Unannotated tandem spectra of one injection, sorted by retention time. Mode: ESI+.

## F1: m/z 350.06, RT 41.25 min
322.0347:100.00%,321.0509:22.77%,340.7613:19.48%,304.0242:10.01%,303.0402:6.85%,331.0714:5.85%,341.2627:5.22%,277.2299:3.15%,243.1467:1.94%,340.0456:1.57%

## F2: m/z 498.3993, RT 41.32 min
453.3438:100.00%,481.3387:48.88%,481.1018:15.36%,337.2126:10.90%,480.3562:10.02%,354.2388:7.42%,470.3699:6.90%,480.7271:6.35%,371.2986:5.27%,470.0424:5.00%

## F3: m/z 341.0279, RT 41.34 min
276.7276:100.00%,331.2538:65.77%,277.2292:35.82%,210.1488:30.54%,331.7553:25.95%,227.1753:18.60%,322.0345:10.14%,228.1593:7.19%,323.0374:4.82%,323.0188:4.23%

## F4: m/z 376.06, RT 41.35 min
341.0292:100.00%,359.0398:63.28%,323.0184:15.55%,357.2289:5.29%,366.2108:4.07%,366.7133:1.90%,358.2306:1.21%

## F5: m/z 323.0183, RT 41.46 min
323.0198:100.00%,295.0249:17.25%,251.0349:13.93%,304.0254:7.87%,223.0398:1.30%,305.0286:1.15%,305.2236:0.95%

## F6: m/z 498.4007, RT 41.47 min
481.3385:100.00%,337.2121:16.25%,355.2227:12.84%,481.3032:9.06%,255.1703:8.93%,471.3536:6.98%,482.3203:5.97%,354.2388:5.30%,382.2336:4.61%,481.1033:3.14%

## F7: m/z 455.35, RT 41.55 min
436.3366:100.00%,455.3498:86.72%,337.2319:19.21%,209.1651:18.90%,210.1684:16.99%,336.2285:6.97%,418.3263:6.80%,226.1916:6.05%,227.1950:5.77%,437.3396:4.74%

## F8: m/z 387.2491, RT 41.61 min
369.2381:100.00%,337.2121:42.97%,355.2229:32.67%,387.2488:9.91%,369.0801:8.25%,227.1755:3.92%,228.1595:3.87%,210.1490:3.26%,242.1751:3.26%,351.0694:2.13%

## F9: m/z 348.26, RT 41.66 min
339.2516:100.00%,249.8726:20.64%,275.7201:16.63%,267.8831:8.64%,284.7252:6.73%,330.2464:6.60%,329.8389:2.50%,268.8506:2.25%,320.0189:2.09%,210.1490:1.62%

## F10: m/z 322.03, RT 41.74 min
295.0240:100.00%,251.0342:72.80%,304.0245:72.61%,223.0391:7.24%,322.0348:4.22%,305.0278:3.69%,303.0402:3.15%,175.0022:1.94%,267.0290:1.75%

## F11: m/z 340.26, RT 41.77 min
276.7277:100.00%,331.2540:71.53%,322.0348:39.62%,210.1490:25.07%,227.1755:17.81%,228.1595:5.35%,267.7227:4.14%,323.1965:4.09%,322.2491:3.86%,330.2464:3.52%

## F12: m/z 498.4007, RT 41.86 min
453.3450:100.00%,481.3405:84.77%,480.3547:24.43%,480.7292:21.48%,481.1054:18.71%,354.2396:17.15%,337.2123:16.44%,470.3729:12.41%,371.3037:10.16%,480.2716:8.98%

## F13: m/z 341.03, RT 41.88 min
276.7277:100.00%,331.2540:60.30%,277.2294:30.37%,210.1490:29.57%,331.7556:22.80%,227.1755:18.18%,322.0346:12.12%,228.1594:5.85%,267.7225:3.64%,211.1523:3.09%

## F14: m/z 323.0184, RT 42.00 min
323.0200:100.00%,295.0251:17.57%,251.0351:13.46%,304.0256:8.62%,305.0290:1.39%,223.0400:1.27%,305.2238:0.85%

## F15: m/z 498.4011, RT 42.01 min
481.3407:100.00%,337.2137:16.17%,355.2243:13.61%,481.3049:11.18%,255.1716:9.71%,471.3555:6.96%,354.2404:6.78%,382.2356:5.61%,482.3459:4.57%,481.1057:3.92%

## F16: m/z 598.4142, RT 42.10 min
580.4081:100.00%,581.3917:49.78%,598.4182:29.91%,563.3818:26.17%,337.2128:20.12%,471.3549:12.49%,354.2396:11.97%,453.3447:10.27%,562.3975:9.64%,355.2235:8.73%

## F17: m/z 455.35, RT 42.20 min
436.3361:100.00%,455.3494:77.25%,209.1649:17.90%,337.2315:17.44%,210.1681:15.93%,336.2282:6.43%,418.3258:6.11%,226.1913:5.79%,227.1948:5.14%,210.1488:4.05%

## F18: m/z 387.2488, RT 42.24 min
369.2402:100.00%,337.2140:47.00%,355.2249:33.25%,387.2509:16.08%,369.0821:5.05%,210.1501:4.59%,227.1768:4.43%,228.1607:4.28%,242.1765:3.91%,259.2031:1.90%

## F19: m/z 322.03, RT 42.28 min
295.0240:100.00%,304.0244:77.15%,251.0341:76.81%,223.0391:6.84%,305.0276:5.35%,303.0401:3.74%,267.0290:1.90%,175.0026:1.62%,239.0340:1.23%

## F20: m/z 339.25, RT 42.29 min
330.7383:100.00%,290.7071:57.76%,321.2173:44.95%,330.2464:23.56%,307.2017:22.89%,282.1938:15.42%,251.8884:14.75%,275.7201:11.88%,321.0031:8.89%,210.1490:8.34%

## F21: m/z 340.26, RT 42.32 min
276.7276:100.00%,331.2538:94.09%,322.0346:36.38%,210.1489:25.98%,227.1754:19.19%,267.7224:7.82%,228.1593:5.70%,322.2489:4.41%,291.2087:4.17%,331.7420:3.75%

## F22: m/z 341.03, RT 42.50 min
276.7278:100.00%,331.2541:90.38%,331.7556:32.03%,277.2295:31.88%,210.1490:30.86%,227.1755:18.26%,322.0348:11.12%,228.1595:6.56%,267.7226:6.24%,211.1522:3.65%

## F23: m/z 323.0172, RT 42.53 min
323.0188:100.00%,295.0240:17.13%,251.0341:13.16%,304.0245:8.44%,223.0392:1.32%,305.0280:1.20%,305.2226:1.07%

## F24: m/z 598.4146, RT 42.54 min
580.4088:100.00%,598.4186:83.98%,581.3856:31.74%,337.2131:31.64%,563.3814:29.66%,581.4215:23.16%,354.2399:22.47%,471.3553:18.53%,582.3945:16.87%,453.3450:16.15%

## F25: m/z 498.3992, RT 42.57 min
481.3389:100.00%,337.2124:15.84%,355.2231:11.49%,255.1706:11.21%,482.3224:7.97%,471.3545:7.67%,354.2391:3.42%,463.3283:3.41%,354.2756:3.20%,245.1862:3.01%

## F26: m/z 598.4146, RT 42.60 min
580.4085:100.00%,598.4184:73.44%,581.3887:39.65%,563.3818:31.32%,337.2130:29.17%,354.2397:18.69%,471.3552:17.33%,453.3448:14.69%,562.3981:12.68%,355.2239:12.60%

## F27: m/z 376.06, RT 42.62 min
341.0293:100.00%,359.0399:59.57%,323.0186:15.04%,357.2290:5.26%,366.2115:3.14%,366.7129:1.30%,358.2308:1.22%

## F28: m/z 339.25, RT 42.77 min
330.7382:100.00%,307.2015:94.68%,290.7070:56.74%,282.1937:16.93%,321.2171:14.07%,330.2464:13.21%,275.7200:7.08%,251.8882:6.88%,321.0029:6.54%,210.1489:5.83%

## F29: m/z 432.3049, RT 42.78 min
414.0803:100.00%,320.9194:33.86%,322.9163:22.94%,333.8471:10.52%,387.0910:10.32%,210.9503:6.41%,208.9533:6.23%,321.9227:5.79%,318.9221:4.61%,414.1474:3.91%

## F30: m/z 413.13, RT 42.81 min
368.0763:100.00%,395.1238:28.47%,395.0660:15.38%,377.1127:3.70%,403.7904:1.48%

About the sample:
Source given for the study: environmental samples
Mass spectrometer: LTQ Orbitrap Velos Pro
Setting: East Elk stream
Treatment: DBNPA biocide
Material: stream water
Health: hydraulic fracturing unimpacted
Microcosm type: abiotic
Time: day 14
Study: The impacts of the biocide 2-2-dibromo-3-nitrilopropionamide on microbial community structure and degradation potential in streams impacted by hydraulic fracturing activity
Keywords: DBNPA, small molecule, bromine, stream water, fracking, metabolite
